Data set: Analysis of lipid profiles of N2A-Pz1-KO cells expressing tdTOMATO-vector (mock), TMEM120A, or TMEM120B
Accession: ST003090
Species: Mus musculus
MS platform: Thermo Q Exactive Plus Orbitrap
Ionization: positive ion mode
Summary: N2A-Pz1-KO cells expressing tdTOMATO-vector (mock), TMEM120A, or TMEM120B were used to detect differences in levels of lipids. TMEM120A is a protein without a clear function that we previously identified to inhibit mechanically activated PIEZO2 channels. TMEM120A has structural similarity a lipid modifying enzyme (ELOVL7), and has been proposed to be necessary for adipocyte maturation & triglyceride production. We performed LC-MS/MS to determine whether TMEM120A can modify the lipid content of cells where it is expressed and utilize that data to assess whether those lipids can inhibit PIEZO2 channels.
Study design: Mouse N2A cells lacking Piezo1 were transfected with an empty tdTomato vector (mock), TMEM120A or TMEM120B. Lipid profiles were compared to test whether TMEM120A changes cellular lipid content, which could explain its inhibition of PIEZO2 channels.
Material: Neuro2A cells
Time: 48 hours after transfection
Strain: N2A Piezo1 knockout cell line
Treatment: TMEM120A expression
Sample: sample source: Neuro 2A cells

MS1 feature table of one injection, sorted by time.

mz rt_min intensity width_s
627.555 14.74 1.3e5 26
791.562 14.74 1.2e5 12
458.420 14.74 1.0e5 7
603.575 14.74 9.4e4 5
768.630 14.74 8.3e4 6
644.581 14.75 5.6e5 22
676.635 14.75 3.3e5 13
790.668 14.75 2.9e5 10
531.477 14.75 2.7e5 11
982.275 14.75 1.8e5 10
563.587 14.75 1.7e5 15
675.596 14.75 1.6e5 15
562.519 14.75 1.5e5 11
715.627 14.75 1.5e5 14
554.462 14.75 1.4e5 11
594.509 14.75 1.3e5 10
399.250 14.76 1.9e5 63
360.180 14.76 1.8e5 69
1009.853 14.76 1.7e5 12
591.534 14.76 1.3e5 5
935.713 14.76 1.1e5 4
822.673 14.77 6.6e5 13
866.660 14.77 6.4e5 15
652.587 14.77 5.1e5 13
904.735 14.77 2.9e5 13
419.351 14.77 2.2e5 10
523.519 14.77 1.5e5 6
567.534 14.77 1.2e5 9
710.721 14.77 9.8e4 7
604.602 14.78 6.5e5 11
841.715 14.78 4.2e5 13
657.602 14.78 2.6e5 11
981.277 14.78 2.1e5 12
759.653 14.78 1.3e5 11
315.122 14.78 1.3e5 101
623.580 14.78 1.3e5 11
670.634 14.78 1.2e5 9
522.561 14.78 1.0e5 6
642.603 14.79 6.7e5 5
735.733 14.79 3.9e5 12
617.580 14.79 2.7e5 8
791.635 14.79 1.2e5 13
671.601 14.79 1.2e5 9
564.498 14.79 1.1e5 3
647.561 14.79 1.1e5 7
540.534 14.79 9.6e4 5
803.635 14.79 6.6e5 14
744.707 14.79 1.7e5 11
740.639 14.79 1.6e5 13
371.204 14.79 1.3e5 17
766.655 14.79 1.2e5 16
1040.824 14.79 1.1e5 7
1055.297 14.79 1.0e5 10
821.672 14.79 9.9e4 10
742.655 14.79 9.5e4 3
622.577 14.80 3.2e5 12
829.651 14.80 3.1e5 13
854.699 14.80 2.4e5 12
750.752 14.80 2.0e5 10
629.549 14.80 1.9e5 20
644.595 14.80 1.7e5 10
791.671 14.80 1.5e5 16
1010.856 14.80 1.4e5 7
632.624 14.80 1.3e5 9
693.686 14.80 1.2e5 8
688.644 14.80 1.1e5 3
532.480 14.80 1.1e5 8
876.646 14.80 1.0e5 10
816.684 14.81 4.1e5 11
670.610 14.81 3.9e5 11
758.650 14.81 2.6e5 12
832.678 14.81 2.4e5 12
829.714 14.81 2.3e5 16
744.634 14.81 2.0e5 13
705.599 14.81 2.0e5 11
848.690 14.81 1.6e5 9
860.600 14.81 1.5e5 8
758.722 14.81 1.2e5 10
682.633 14.81 1.1e5 4
658.577 14.81 9.3e4 8
670.597 14.82 2.5e5 25
642.638 14.82 2.5e5 10
607.555 14.82 1.1e5 11
668.619 14.83 6.6e5 8
597.545 14.83 6.6e5 11
631.621 14.83 4.8e5 11
714.624 14.83 2.7e5 16
711.668 14.83 1.3e5 11
461.366 14.83 1.3e5 106
623.560 14.84 4.9e5 11
684.649 14.84 3.3e5 10
691.606 14.84 3.1e5 10
698.665 14.84 2.3e5 11
669.542 14.84 2.2e5 11
918.694 14.84 1.9e5 12
833.682 14.84 1.6e5 13
792.553 14.84 1.2e5 3
912.706 14.84 1.1e5 8
745.637 14.84 1.1e5 6
665.460 14.84 9.2e4 9
853.650 14.85 5.7e5 12
749.748 14.85 3.8e5 12
653.590 14.85 2.7e5 12
628.550 14.85 2.7e5 10
948.725 14.85 2.7e5 17
817.686 14.85 2.0e5 13
565.546 14.85 1.6e5 7
610.576 14.85 1.1e5 11
434.311 14.85 8.6e4 7
724.644 14.85 8.1e4 5
460.363 14.85 4.6e5 458
539.531 14.85 3.1e5 11
724.681 14.85 2.3e5 8
977.760 14.85 1.0e5 23
655.567 14.85 7.8e4 4
1016.824 14.86 6.5e5 12
828.648 14.86 6.0e5 16
690.602 14.86 5.6e5 12
1004.788 14.86 2.0e5 15
702.624 14.86 1.9e5 11
1019.607 14.86 1.8e5 10
860.098 14.86 1.4e5 12
643.642 14.86 1.2e5 6
999.632 14.87 4.4e5 10
1097.619 14.87 4.0e5 10
710.665 14.87 3.1e5 9
588.498 14.87 3.0e5 9
1042.683 14.87 2.7e5 10
915.662 14.87 1.3e5 8
1056.295 14.87 1.2e5 7
792.671 14.87 1.1e5 4
403.232 14.87 1.1e5 121
1054.296 14.88 1.2e5 5
372.318 14.88 1.1e5 51
1084.730 14.89 2.2e5 8
447.346 14.89 2.2e5 85
1015.655 14.89 1.6e5 13
654.566 14.89 1.3e5 10
897.631 14.90 5.4e5 10
672.592 14.90 5.1e5 11
628.587 14.90 4.4e5 17
551.587 14.90 3.6e5 10
668.654 14.90 2.3e5 9
1098.622 14.90 2.2e5 10
1043.844 14.90 1.9e5 13
678.602 14.90 1.8e5 11
878.663 14.90 1.7e5 13
807.693 14.90 1.3e5 15
609.628 14.90 1.3e5 9
637.696 14.91 7.2e5 11
623.681 14.91 6.2e5 10
640.551 14.91 4.6e5 9
646.546 14.91 3.9e5 10
762.638 14.91 3.9e5 12
679.430 14.91 3.0e5 10
367.320 14.91 2.0e5 12
655.586 14.91 1.7e5 25
1030.647 14.91 1.5e5 10
332.149 14.91 1.4e5 53
371.204 14.91 1.1e5 3
703.627 14.91 1.1e5 3
472.436 14.91 1.1e5 7
766.580 14.91 1.0e5 8
728.640 14.91 9.9e4 3
682.634 14.91 9.9e4 3
732.670 14.91 9.4e4 9
1058.678 14.91 8.0e4 3
1014.652 14.91 3.4e5 11
671.558 14.91 2.9e5 10
770.650 14.91 2.2e5 11
914.658 14.91 2.1e5 10
1098.746 14.91 1.8e5 10
596.597 14.91 1.2e5 13
648.592 14.92 5.6e5 12
884.709 14.92 3.0e5 13
920.710 14.92 2.8e5 21
632.569 14.92 1.9e5 8
844.733 14.92 1.9e5 12
581.634 14.92 1.7e5 9
618.617 14.92 1.7e5 9
1120.130 14.92 1.6e5 5
1147.149 14.92 1.2e5 6
632.401 14.92 8.5e4 6
636.592 14.92 7.5e4 5
1043.687 14.93 1.6e5 9
906.751 14.93 1.5e5 13
662.644 14.93 1.4e5 10
649.576 14.93 9.9e4 8
854.662 14.94 2.2e5 14
551.540 14.94 1.4e5 9
771.653 14.94 1.1e5 12
1188.156 14.94 1.1e5 6
584.524 14.94 9.0e4 6
991.812 14.94 8.4e4 6
1129.315 14.94 7.3e4 4
610.660 14.95 4.8e5 11
680.433 14.95 1.4e5 10
800.696 14.95 1.3e5 11
558.558 14.95 8.6e4 5
568.613 14.96 2.1e5 11
